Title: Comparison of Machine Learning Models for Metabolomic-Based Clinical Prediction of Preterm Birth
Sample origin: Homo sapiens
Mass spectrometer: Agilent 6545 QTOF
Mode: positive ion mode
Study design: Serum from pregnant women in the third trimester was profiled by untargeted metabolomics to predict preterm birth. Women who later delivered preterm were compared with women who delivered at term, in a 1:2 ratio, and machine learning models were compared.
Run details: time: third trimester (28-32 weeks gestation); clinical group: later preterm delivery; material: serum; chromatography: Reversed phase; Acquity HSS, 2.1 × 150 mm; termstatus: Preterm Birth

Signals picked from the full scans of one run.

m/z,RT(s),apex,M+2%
167.068,152,2.1e3,-
225.123,152,6.6e2,-
231.084,152,5.0e2,-
131.049,153,2.6e3,-
91.055,153,1.2e3,-
93.070,153,7.1e2,-
77.039,153,1.1e3,-
122.088,153,6.2e2,-
98.060,154,4.9e2,-
92.536,154,5.4e2,-
310.127,155,5.2e2,-
175.107,155,1.0e3,-
189.043,155,7.6e2,-
118.046,156,5.1e2,-
328.138,156,1.0e3,-
185.078,156,2.5e3,-
187.058,157,5.2e2,-
222.127,157,1.2e3,-
90.029,157,6.3e2,-
221.129,157,5.7e2,-
211.058,158,9.5e2,-
203.053,158,1.4e3,-
159.065,159,8.3e2,-
199.076,159,7.1e2,-
184.028,159,4.9e2,-
99.044,159,4.7e2,-
133.105,160,9.9e2,-
158.118,161,2.9e3,-
114.092,161,9.7e2,-
90.091,161,2.0e3,-
173.080,161,1.7e3,-
204.123,161,9.0e2,-
285.178,162,1.2e3,-
125.071,162,3.0e3,-
116.070,162,5.9e2,-
106.004,163,5.1e2,-
170.081,163,4.6e2,-
187.094,164,1.1e3,-
181.094,165,9.1e2,-
215.089,165,1.9e3,-
205.045,165,8.9e2,-
180.102,165,8.3e2,-
186.074,166,6.4e2,-
194.117,166,5.4e2,-
193.047,166,4.8e2,-
225.073,166,4.5e2,-
231.084,167,9.4e2,-
326.243,167,5.2e2,-
146.040,167,4.4e2,-
319.099,167,5.1e2,-
120.531,167,5.0e2,-
185.042,168,8.0e2,-
261.120,168,1.1e3,-
224.127,168,5.6e2,-
168.063,169,1.9e3,-
202.144,170,1.6e3,-
154.047,170,6.6e2,-
88.510,170,4.4e2,-
321.141,170,1.9e3,-
61.008,170,1.5e3,-
334.173,170,1.1e3,-
299.159,170,9.2e2,-
216.123,170,8.3e2,-
307.162,170,6.4e2,-
186.956,170,5.7e2,-
167.013,170,4.8e2,-
185.078,171,2.0e3,-
320.157,171,1.6e3,-
123.092,171,8.6e2,-
218.175,171,1.4e3,-
224.090,171,5.3e2,-
284.111,171,4.9e2,-
171.063,172,3.0e3,-
182.079,172,8.8e2,-
131.070,172,4.4e2,-
207.088,172,8.4e2,-
229.069,172,1.9e3,-
208.095,172,4.7e2,-
130.065,173,1.2e3,-
152.108,173,5.7e2,-
197.079,173,2.1e3,-
228.084,173,1.6e3,-
201.074,173,1.5e3,-
211.058,173,9.1e2,-
233.099,173,4.5e2,-
206.102,174,8.9e2,-
355.700,174,8.4e2,-
289.125,174,7.6e2,-
212.128,174,5.5e2,-
200.071,174,7.2e2,-
302.147,175,7.4e2,-
259.076,175,5.8e2,-
184.170,176,1.4e3,-
255.083,176,1.1e3,-
164.068,177,1.7e3,-
155.068,177,4.9e2,-
219.054,177,1.2e3,-
277.123,177,4.8e2,-
181.047,177,7.3e2,-
233.076,177,6.9e2,-
